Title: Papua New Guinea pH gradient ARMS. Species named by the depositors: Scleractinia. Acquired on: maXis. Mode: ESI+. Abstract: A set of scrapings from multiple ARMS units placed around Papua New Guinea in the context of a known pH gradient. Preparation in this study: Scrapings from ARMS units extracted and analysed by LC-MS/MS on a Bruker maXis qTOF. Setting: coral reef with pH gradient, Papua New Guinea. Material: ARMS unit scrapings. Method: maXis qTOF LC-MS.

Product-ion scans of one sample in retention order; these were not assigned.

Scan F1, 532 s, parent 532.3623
104.1072   8;
133.0886   6;
171.2182   7;
173.0826   5;
184.0784   9;
188.1072   8;
226.9520   5;
330.9175   8;
349.2627   7;
362.9376   9;
379.1583   5;
381.3199   9;
430.9529   7;
466.8282   6;
467.7746   7;
474.3270   6;
497.3329   6;
508.4185   5;
521.3970   6;
529.4760   5;
530.7498   6;
532.3548   100

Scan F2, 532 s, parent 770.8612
133.0656   14;
158.9617   14;
184.0751   34;
185.0761   27;
226.9510   100;
228.9503   14;
242.9777   12;
294.9431   13;
295.9444   14;
362.9291   73;
377.2425   16;
384.9231   10;
399.2032   11;
416.8702   13;
420.9026   11;
430.9166   13;
431.9275   15;
498.8875   12;
520.2207   10;
633.8665   12;
684.7534   12;
715.4245   11

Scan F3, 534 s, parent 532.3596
173.0854   14;
226.9481   20;
240.9625   7;
243.9405   13;
262.9272   10;
263.0889   11;
279.1205   12;
280.9289   8;
283.1147   12;
294.9526   14;
308.8911   14;
381.2929   8;
430.9202   9;
462.2218   8;
463.2835   10;
465.2031   15;
473.2946   14;
496.7476   17;
529.3940   13;
530.3672   9;
530.4935   17;
532.3621   100

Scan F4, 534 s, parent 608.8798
200.9529   38;
226.9487   11;
268.9521   27;
270.9815   11;
307.1656   9;
310.9371   12;
336.9276   31;
337.9381   11;
338.9376   9;
340.9705   12;
355.0742   15;
386.1621   10;
401.9398   10;
404.0613   12;
404.9222   16;
406.9467   11;
408.4576   12;
471.9940   9;
473.3959   9;
504.3748   12;
510.3647   12;
607.2871   100

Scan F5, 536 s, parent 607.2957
102.0602   9;
128.9517   9;
135.1165   13;
158.9626   12;
200.9539   58;
226.9501   12;
237.1220   13;
265.9640   10;
268.9406   12;
311.9234   9;
330.2332   8;
336.9211   10;
337.3267   10;
360.2296   9;
405.9027   10;
423.3800   9;
437.0968   9;
461.2159   10;
526.8957   12;
547.2849   14;
605.4170   10;
607.2938   100

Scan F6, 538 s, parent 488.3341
158.9565   5;
200.9539   8;
216.9207   9;
226.9506   26;
227.9571   8;
266.9694   7;
270.9742   7;
285.9369   6;
301.2016   6;
307.1646   7;
310.9221   6;
341.2451   5;
353.2528   8;
381.2956   6;
403.8520   6;
418.2194   7;
427.1429   6;
430.9229   6;
437.2336   6;
485.3638   5;
486.4781   5;
488.3315   100

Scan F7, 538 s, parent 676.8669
129.9841   12;
135.0007   13;
200.9536   100;
213.1024   15;
216.9914   12;
226.9509   17;
239.9588   15;
245.1566   14;
265.9613   13;
268.9305   14;
288.2839   16;
336.9295   35;
337.9407   15;
339.9302   13;
339.9706   12;
362.9274   13;
378.9249   23;
378.9521   15;
404.8976   26;
466.2339   14;
531.3539   12;
609.7233   11

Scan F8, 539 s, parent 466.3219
107.9659   10;
158.9648   8;
164.1291   13;
197.9888   12;
224.1008   14;
226.9485   15;
243.1171   9;
253.1071   10;
262.9319   8;
281.2021   8;
329.2459   40;
330.2478   11;
373.1483   10;
389.8779   8;
399.2824   8;
426.3584   8;
463.3771   10;
464.2428   9;
464.3458   9;
464.4144   8;
464.5130   8;
466.3180   100

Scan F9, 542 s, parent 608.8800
105.1147   12;
109.1000   10;
135.0033   21;
158.9630   21;
200.9522   100;
226.9535   17;
245.1321   9;
249.1869   10;
268.9365   14;
279.1601   12;
320.8617   11;
336.9273   18;
336.9577   10;
362.9243   12;
547.2542   15;
548.2684   9;
572.3439   10;
576.3885   9;
605.4419   12;
606.2775   9;
606.4499   9;
607.2911   31

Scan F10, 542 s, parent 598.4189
106.9467   10;
147.0032   10;
158.9600   13;
176.9906   29;
194.9928   16;
200.9514   11;
205.1228   13;
226.9530   20;
230.9933   10;
255.9775   11;
393.2963   14;
472.2874   15;
537.3603   37;
555.0367   12;
555.1352   11;
555.3780   100;
556.3896   24;
557.3882   13;
557.4258   10;
592.2538   10;
595.4061   18;
596.5818   14

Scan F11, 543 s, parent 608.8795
158.9618   15;
174.9544   9;
200.9521   100;
201.9606   15;
226.9489   11;
227.9485   12;
282.9469   10;
311.0245   9;
321.8571   9;
329.2577   8;
336.9279   21;
366.8971   9;
406.9262   9;
461.2335   12;
521.2559   10;
547.2684   22;
548.2717   13;
549.2849   14;
606.3924   9;
606.4267   13;
607.2982   31;
607.3729   9

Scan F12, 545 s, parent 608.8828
135.0101   13;
142.9393   12;
184.0782   11;
194.0767   10;
200.9519   100;
226.9495   50;
265.9626   13;
267.2136   13;
268.9659   15;
277.9409   10;
297.2328   16;
336.9262   27;
340.9036   15;
352.9092   17;
362.9279   13;
387.2253   10;
446.8998   12;
543.3165   8;
548.2541   8;
606.4262   11;
606.5732   9;
607.2917   23

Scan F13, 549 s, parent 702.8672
158.9663   8;
166.1214   8;
226.9518   100;
228.9563   8;
229.9723   8;
292.2618   8;
293.9893   9;
294.8601   10;
294.9440   17;
295.9478   13;
360.3271   16;
361.3242   73;
362.3319   53;
362.9323   65;
363.3250   8;
365.1355   11;
366.3523   9;
367.1793   10;
430.9191   11;
557.9055   10;
566.2046   8;
660.9305   8

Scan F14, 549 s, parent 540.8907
158.9642   9;
200.9527   100;
207.1602   4;
226.9538   9;
229.2666   5;
252.8731   9;
260.8918   8;
287.3190   8;
360.3094   8;
360.8687   4;
399.4099   10;
440.5074   8;
470.3219   4;
477.8051   4;
495.2757   7;
497.1687   7;
497.2841   13;
498.2831   7;
520.6111   10;
521.7787   11;
538.5851   7

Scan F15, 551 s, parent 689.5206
135.0912   7;
217.0986   7;
226.9474   13;
240.9870   11;
270.1007   7;
280.8952   8;
294.9390   7;
302.1425   8;
321.1898   7;
349.2701   7;
352.8944   7;
368.2898   7;
387.2497   7;
390.8689   8;
393.2964   13;
393.3477   7;
404.9073   8;
411.2776   7;
429.3595   7;
446.9339   8;
618.4240   9;
689.5153   100

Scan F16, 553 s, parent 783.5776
184.0757   15;
200.9574   4;
226.9557   5;
242.9379   3;
301.1286   5;
362.9287   3;
369.2041   3;
374.1998   3;
379.9268   3;
393.2145   3;
393.2980   100;
393.3645   3;
394.3050   19;
395.2964   5;
396.2948   4;
404.9185   3;
413.2693   59;
413.3208   3;
414.2738   19;
446.9055   5;
729.5213   3

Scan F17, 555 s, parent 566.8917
135.0036   8;
158.9651   37;
168.0718   6;
176.9718   7;
200.9548   10;
209.0785   9;
225.2055   5;
226.9534   100;
227.9552   12;
252.8736   4;
277.9219   7;
282.2765   8;
294.9394   8;
330.2271   8;
392.4138   6;
394.3203   7;
427.3012   5;
429.2823   10;
519.8679   7;
535.2905   6;
564.2849   5;
565.3538   5

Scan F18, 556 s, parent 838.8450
200.9554   17;
217.0904   16;
219.1087   16;
226.9481   100;
227.9482   29;
242.9400   13;
362.9298   51;
363.9444   13;
420.8897   21;
430.9152   95;
431.9186   24;
472.8883   11;
498.8996   43;
500.8963   12;
566.8836   21;
608.8837   12;
643.8604   11;
644.8253   11;
653.5181   16;
702.8737   17;
778.5111   21;
788.5418   11

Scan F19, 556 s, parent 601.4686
90.9728   15;
158.9628   14;
173.0823   11;
191.1268   9;
200.9483   14;
226.9529   40;
252.8758   12;
263.1657   15;
264.9249   12;
265.1452   14;
329.2598   15;
330.2620   19;
330.9242   10;
362.9239   11;
393.2958   15;
406.8935   9;
415.2782   9;
429.8622   9;
521.3213   10;
556.3872   12;
598.3677   10;
601.4653   100

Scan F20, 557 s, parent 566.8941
105.0712   14;
109.1014   13;
158.9623   65;
160.9667   10;
193.1950   10;
195.1112   12;
207.1203   13;
226.9500   100;
227.0827   11;
227.9562   19;
228.9480   9;
235.1575   11;
257.1810   9;
295.0872   10;
299.1695   9;
362.9260   16;
367.2571   12;
413.2793   9;
424.7097   11;
460.3208   9;
528.3055   9;
562.7211   12

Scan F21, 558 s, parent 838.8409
158.9606   26;
184.0772   13;
217.1120   32;
226.9542   53;
229.0121   15;
242.9327   17;
294.8070   13;
326.2437   14;
362.9275   100;
404.9069   17;
430.9105   90;
432.9010   13;
465.3772   15;
469.3181   15;
498.8986   36;
500.9013   14;
566.8674   13;
566.8763   27;
653.5024   15;
708.8027   14;
777.4893   14;
778.4832   14

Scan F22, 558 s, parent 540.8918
134.0169   8;
135.0002   11;
158.9682   8;
174.9507   11;
184.0637   8;
200.9523   100;
201.9502   6;
203.0320   11;
217.1078   13;
221.1125   9;
226.1509   12;
226.9548   19;
237.1392   8;
242.9350   9;
252.8746   8;
264.2697   8;
268.9392   6;
282.2627   7;
310.8331   7;
443.2029   14;
538.5950   9;
539.3593   6

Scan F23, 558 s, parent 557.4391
107.9699   12;
129.9564   11;
130.9679   7;
146.9855   11;
158.9601   10;
200.9573   13;
216.9243   10;
220.9231   9;
226.9506   10;
227.9532   12;
288.9218   7;
329.2413   7;
355.1166   13;
355.1654   10;
378.9156   10;
389.2001   9;
394.3009   11;
434.8963   9;
486.3665   11;
554.5601   8;
554.8553   9;
557.4313   100

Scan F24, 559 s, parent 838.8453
158.9656   12;
177.1216   11;
226.9510   66;
294.9395   12;
352.8932   9;
362.9268   56;
364.9389   15;
391.0445   12;
395.3063   12;
430.9128   100;
431.9449   9;
432.9167   11;
470.9805   10;
472.8698   10;
473.9047   11;
498.8979   33;
499.8904   10;
502.4166   9;
566.8850   29;
634.8613   11;
704.0121   11;
777.5005   10

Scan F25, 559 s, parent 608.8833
135.0028   7;
151.1333   6;
157.0473   8;
195.0032   10;
200.9525   100;
201.9546   6;
226.9474   7;
229.0005   9;
263.1263   7;
265.9651   9;
268.9561   10;
294.9375   6;
329.1843   6;
336.8727   7;
336.9198   19;
337.9291   10;
355.1849   7;
361.1584   7;
378.9126   7;
439.2827   6;
519.3610   8;
529.3272   7

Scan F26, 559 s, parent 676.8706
148.0034   16;
158.9623   14;
196.0802   16;
200.9503   100;
226.9538   13;
247.1638   13;
265.9748   13;
336.9199   58;
371.2286   15;
391.1665   13;
397.2753   15;
404.9160   25;
446.8999   12;
447.9214   15;
449.9159   16;
514.8942   13;
570.4770   13;
573.3278   14;
591.3346   25;
643.1368   13;
674.3540   18;
675.2277   13

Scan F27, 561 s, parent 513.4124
90.9747   6;
106.9508   6;
107.9657   16;
150.0614   8;
152.0058   7;
158.9637   9;
226.9502   7;
246.8953   7;
298.1320   5;
338.3139   6;
341.3112   4;
355.2043   6;
367.1517   5;
419.3108   9;
422.7900   6;
423.4941   6;
428.2088   5;
455.2979   7;
471.3960   6;
511.3877   14;
511.5677   7;
513.4101   100

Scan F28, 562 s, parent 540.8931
129.9933   10;
135.0101   10;
158.9630   13;
200.9535   100;
211.1403   7;
224.8938   9;
226.9532   15;
230.9296   9;
242.9246   9;
268.8524   8;
269.9663   7;
279.1864   9;
295.1639   12;
310.9224   8;
320.8686   9;
325.2365   7;
345.2828   9;
393.2959   9;
451.3662   9;
520.5695   8;
521.5689   7;
539.3065   8

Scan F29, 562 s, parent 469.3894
124.9425   10;
129.9916   11;
130.9913   9;
133.0861   12;
184.0646   8;
197.9719   8;
200.9536   20;
216.9166   13;
226.9548   10;
412.2261   13;
437.2673   12;
452.3984   8;
466.3933   6;
467.2060   10;
469.3868   100

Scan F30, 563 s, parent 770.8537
158.9664   7;
184.0803   16;
185.0867   8;
186.0763   9;
226.9531   100;
227.9621   9;
294.8564   7;
294.9358   29;
295.9476   9;
352.8943   8;
362.9256   44;
363.9257   8;
401.2412   8;
413.2532   10;
421.2248   8;
430.9123   28;
431.9227   7;
450.9479   8;
637.2877   8;
679.8039   8;
737.1339   9;
767.4876   7

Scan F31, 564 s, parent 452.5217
107.9638   8;
202.8998   13;
209.0778   13;
228.2610   15;
237.1098   5;
290.1396   7;
355.7263   7;
360.1995   12;
360.2411   4;
360.8683   6;
378.4181   14;
386.2709   9;
435.3553   16;
450.1199   15;
450.2339   9;
452.5202   100

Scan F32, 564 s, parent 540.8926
135.0049   15;
141.0161   8;
158.9657   21;
174.9542   11;
197.9674   12;
198.9560   13;
200.9529   100;
202.9593   9;
226.9558   27;
267.0737   8;
268.9471   8;
294.8768   9;
310.9260   8;
329.2430   12;
339.1493   8;
340.0039   12;
363.9218   15;
475.2587   10;
476.4135   11;
510.3177   12;
537.6672   15;
538.3365   12

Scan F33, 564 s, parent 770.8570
184.0728   20;
185.0745   14;
226.9509   93;
265.9529   14;
291.9315   14;
294.9405   32;
325.0638   11;
360.3278   13;
362.9274   100;
363.9272   11;
364.9487   12;
381.2961   12;
413.2571   11;
421.1226   14;
430.9151   53;
430.9895   11;
431.0391   12;
434.9235   15;
453.2667   12;
498.8913   21;
566.0950   18;
609.3211   13

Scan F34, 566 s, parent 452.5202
90.9807   54;
135.0566   100;
158.9693   52;
169.0379   71;
182.9597   38;
197.1331   68;
226.9523   83;
228.9565   77;
250.8771   25;
251.1167   83;
294.3104   57;
303.1571   70;
305.2328   71;
315.1201   86;
317.2008   86;
321.2437   62;
384.3105   48;
385.1850   59

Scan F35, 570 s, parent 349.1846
99.0845   18;
141.0092   13;
169.0791   17;
189.0883   20;
230.0628   9;
236.1365   15;
242.0448   10;
275.1216   9;
349.1866   100

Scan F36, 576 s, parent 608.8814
129.9897   14;
135.0493   11;
158.9689   22;
200.9524   82;
226.9510   41;
242.9337   10;
249.1551   9;
265.9604   10;
270.9720   12;
311.9336   13;
336.9292   100;
362.9198   21;
404.9136   25;
430.9230   10;
443.9088   13;
469.9195   9;
472.9039   24;
473.9055   11;
542.3514   9;
606.4149   11;
607.2001   12;
607.3718   9

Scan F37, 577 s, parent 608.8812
158.9650   20;
159.0992   8;
179.0765   9;
197.9743   7;
200.9525   100;
201.9585   8;
202.9532   9;
226.9536   30;
239.9710   8;
243.9365   9;
244.9695   8;
252.8818   11;
265.9686   8;
268.9434   7;
336.9233   24;
358.2034   8;
381.2992   10;
430.8896   8;
466.5128   7;
480.7882   8;
540.3229   9;
605.3963   8

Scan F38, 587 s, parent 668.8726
158.9627   35;
162.1312   22;
200.9626   17;
226.9523   100;
228.9622   15;
235.1334   15;
289.0316   16;
294.9330   17;
362.9276   30;
363.9283   26;
383.9316   16;
388.8490   16;
394.8765   20;
404.9132   20;
418.9326   15;
430.9151   29;
447.8808   18;
472.9093   16;
498.9107   23;
634.8842   18;
643.0734   18;
647.8869   17

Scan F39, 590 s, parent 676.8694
135.0013   9;
158.9671   22;
159.9672   9;
199.9854   10;
200.9535   100;
226.9515   26;
239.9536   9;
243.9407   11;
252.9653   8;
257.0842   9;
258.9351   9;
336.0278   10;
336.9289   58;
337.9458   11;
338.9380   9;
379.9577   9;
402.8944   9;
403.9417   11;
404.9187   12;
430.8917   10;
473.8382   10;
581.4032   9

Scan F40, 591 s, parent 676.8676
130.9755   14;
136.1132   13;
158.9682   16;
226.9560   33;
238.1039   16;
266.9666   24;
270.9704   20;
293.2083   14;
305.1664   16;
336.9272   70;
337.9297   13;
362.9326   21;
364.9783   15;
401.9354   27;
404.9158   100;
405.9174   15;
430.9090   15;
446.9034   14;
472.9019   58;
582.8617   13;
643.4219   14;
651.8799   13

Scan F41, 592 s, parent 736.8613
116.8817   21;
158.9671   18;
200.9543   16;
226.9538   100;
226.9940   15;
243.9464   16;
265.9693   17;
318.1866   15;
342.2059   15;
362.9283   34;
430.9115   51;
433.0043   18;
447.9062   16;
463.0988   16;
467.5386   14;
469.9247   15;
514.9052   17;
566.8871   28;
587.5508   15;
608.8648   16;
634.8920   25;
667.5314   21

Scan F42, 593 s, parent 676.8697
158.9628   38;
200.9515   22;
226.9540   70;
227.9543   12;
265.9583   39;
266.9635   13;
268.9377   13;
270.9788   12;
333.9473   12;
336.9292   100;
378.9118   18;
404.9164   50;
405.9073   15;
430.9224   12;
461.2208   13;
471.0559   11;
472.9001   52;
498.8907   20;
540.8917   16;
540.9400   13;
541.8986   11;
622.4493   11

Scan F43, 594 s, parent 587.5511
125.1339   13;
128.1101   13;
158.9659   41;
200.9482   11;
226.9499   28;
237.1619   10;
249.1400   11;
281.8998   12;
312.9263   15;
362.8217   11;
362.9232   16;
386.8500   13;
387.2493   10;
401.9391   11;
404.9219   22;
430.9113   14;
516.4730   11;
540.8977   18;
584.4959   11;
584.8616   11;
585.4778   11;
587.5488   100

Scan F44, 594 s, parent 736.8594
158.9640   24;
200.9555   11;
226.9510   100;
228.9664   13;
261.8342   16;
278.1666   10;
294.9409   18;
319.1740   12;
342.2204   12;
362.9192   26;
363.9333   14;
394.9001   21;
396.8799   15;
404.9130   19;
430.8119   12;
430.9146   27;
498.9021   19;
566.8959   20;
567.8979   13;
592.8590   11;
599.8671   16;
671.4553   12

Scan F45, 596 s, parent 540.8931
129.9931   16;
132.9825   10;
135.0005   12;
158.9626   11;
178.1296   16;
200.9516   100;
201.9479   13;
202.9503   9;
226.9478   32;
242.9192   16;
243.9457   10;
255.9832   10;
265.9750   11;
268.9400   13;
337.9367   9;
376.2910   10;
408.9267   12;
425.2444   9;
452.3468   9;
469.3929   10;
471.2617   13;
539.3563   11

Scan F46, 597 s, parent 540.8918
108.9606   11;
128.9516   11;
130.9887   7;
135.0043   9;
140.9569   10;
149.1341   8;
158.9639   20;
200.9534   100;
201.9558   7;
202.9960   8;
223.1036   7;
226.9519   9;
240.9681   8;
253.0879   8;
265.9621   7;
266.9597   6;
270.9808   9;
294.9382   7;
310.9222   16;
335.9244   7;
538.5856   7;
539.3405   7

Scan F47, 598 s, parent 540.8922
129.9900   22;
132.9848   10;
134.9990   32;
158.9659   57;
197.9800   12;
200.9539   100;
226.9568   20;
240.9711   14;
243.9644   10;
247.8999   11;
265.9604   10;
266.9691   13;
268.9321   10;
270.9764   16;
271.0558   11;
311.0060   13;
319.1271   12;
332.2500   10;
336.9205   12;
439.3081   11;
537.6246   16;
539.1761   11

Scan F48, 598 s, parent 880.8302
137.0105   22;
158.9596   19;
174.9407   16;
211.8693   18;
226.9533   100;
239.9709   24;
336.9300   28;
362.9338   27;
401.9487   18;
404.9142   52;
405.9220   20;
430.9088   25;
459.2127   18;
469.9277   19;
472.8961   48;
474.9672   21;
485.8634   21;
540.8936   25;
566.8788   16;
572.8615   16;
610.2930   22;
855.8401   22

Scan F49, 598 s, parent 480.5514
131.1096   5;
189.0190   4;
193.1763   6;
200.9537   8;
217.0394   6;
237.1063   10;
242.2763   8;
263.7564   3;
263.8566   2;
313.0872   3;
343.1305   7;
350.9782   9;
368.9918   2;
415.2654   7;
416.2880   7;
425.2730   4;
476.2562   3;
476.4857   4;
478.4172   6;
480.5496   100

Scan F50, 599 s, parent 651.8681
129.9885   17;
145.9623   19;
158.9622   33;
174.9380   13;
175.9530   14;
200.9533   28;
208.9450   18;
226.9509   100;
227.9599   15;
228.9556   15;
242.9289   27;
243.9401   47;
294.9446   16;
329.2243   17;
337.9221   14;
362.9334   39;
378.9246   20;
381.3031   15;
584.8364   15;
648.5085   13;
648.5846   17;
649.4534   16

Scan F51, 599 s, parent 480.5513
140.9594   7;
158.9615   10;
174.9543   8;
184.0701   7;
193.0937   6;
200.9516   7;
216.9255   7;
242.2799   7;
242.9402   7;
256.2991   9;
265.9594   6;
319.1562   8;
329.2358   7;
332.2253   5;
381.1057   6;
395.2007   7;
433.0123   4;
436.7059   9;
478.5358   5;
480.5503   100

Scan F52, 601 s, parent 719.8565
158.9697   8;
191.9315   10;
226.9529   100;
243.9365   14;
270.9749   8;
299.1956   8;
310.9172   8;
311.0107   11;
311.9362   10;
312.0435   9;
321.9681   9;
360.2227   8;
362.9273   26;
379.8951   10;
394.8770   9;
438.1342   9;
446.8165   8;
452.3062   10;
463.8876   8;
488.8704   9;
498.8950   8;
516.9781   10

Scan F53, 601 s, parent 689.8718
158.9592   15;
200.9563   39;
226.9527   100;
242.9282   18;
261.9731   17;
278.2434   15;
279.9856   18;
294.9355   27;
350.9982   14;
352.9173   18;
362.9344   14;
378.9144   15;
421.9038   13;
430.9100   40;
431.9121   17;
472.9090   31;
540.9079   18;
545.8810   14;
608.8851   24;
622.4077   17;
629.5352   16;
640.4526   14

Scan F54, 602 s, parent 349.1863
99.0825   14;
107.0476   15;
108.0900   15;
129.9889   9;
226.0293   14;
230.0566   6;
242.2862   13;
281.1454   8;
305.1559   13;
307.1791   4;
347.1531   14;
349.1855   100

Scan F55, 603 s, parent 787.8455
158.9646   26;
183.2072   16;
184.0729   17;
226.9515   100;
242.9263   26;
243.9370   18;
265.9595   15;
294.9398   23;
310.9293   21;
362.9210   25;
378.9107   28;
379.9182   42;
392.9174   15;
400.8906   17;
404.9253   16;
429.2480   19;
430.9126   24;
446.9295   20;
447.8955   44;
498.8977   17;
634.8837   22;
785.5333   17

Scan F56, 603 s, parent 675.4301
158.9716   12;
192.0250   11;
197.9749   11;
200.9533   100;
226.9513   19;
264.9282   16;
265.9607   23;
278.1534   11;
285.9240   10;
294.9386   10;
326.8462   10;
332.9260   12;
333.2674   12;
336.9307   76;
337.9393   11;
338.1023   12;
362.9323   26;
379.3315   11;
385.2001   14;
404.9180   10;
489.3187   10;
673.4730   11

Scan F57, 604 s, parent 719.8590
158.9618   25;
200.9550   18;
202.9906   23;
226.9534   100;
231.0599   23;
243.9408   35;
244.9140   18;
244.9545   17;
294.9434   18;
295.9408   19;
310.9315   41;
311.9337   17;
336.9303   25;
362.9319   29;
363.9220   21;
379.9160   37;
380.8922   19;
404.9295   18;
498.9120   23;
624.4962   23;
701.8143   21;
717.5199   22

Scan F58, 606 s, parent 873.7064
147.0148   15;
158.9592   15;
226.9513   100;
265.9586   15;
294.9373   29;
362.9230   24;
393.1015   14;
430.9067   19;
468.8968   16;
470.9114   14;
475.3745   19;
488.8857   15;
498.9093   18;
529.9044   15;
566.8980   29;
599.8409   17;
783.2787   15;
804.5665   22;
808.3510   16;
839.8401   20;
864.7938   15;
873.6954   86

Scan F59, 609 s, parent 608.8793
105.0719   8;
147.9942   8;
153.1296   6;
158.9671   15;
175.9548   8;
197.9693   6;
200.9527   100;
201.9542   8;
209.0377   7;
226.9541   24;
243.9422   10;
253.0977   7;
265.9692   17;
268.9362   7;
336.9325   22;
379.9297   7;
404.9181   10;
430.9131   8;
448.9388   7;
474.8211   7;
499.2608   9;
607.3484   7

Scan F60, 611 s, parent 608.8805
200.9543   100;
218.9230   15;
226.9532   81;
244.9292   16;
263.1268   14;
265.9653   30;
270.9784   18;
286.1794   16;
320.8683   14;
336.9241   85;
337.9298   21;
401.9267   15;
404.9171   30;
405.1650   15;
446.8910   20;
453.8300   15;
470.9340   16;
472.8924   23;
498.8931   18;
582.8903   16;
606.5334   14;
607.3081   17
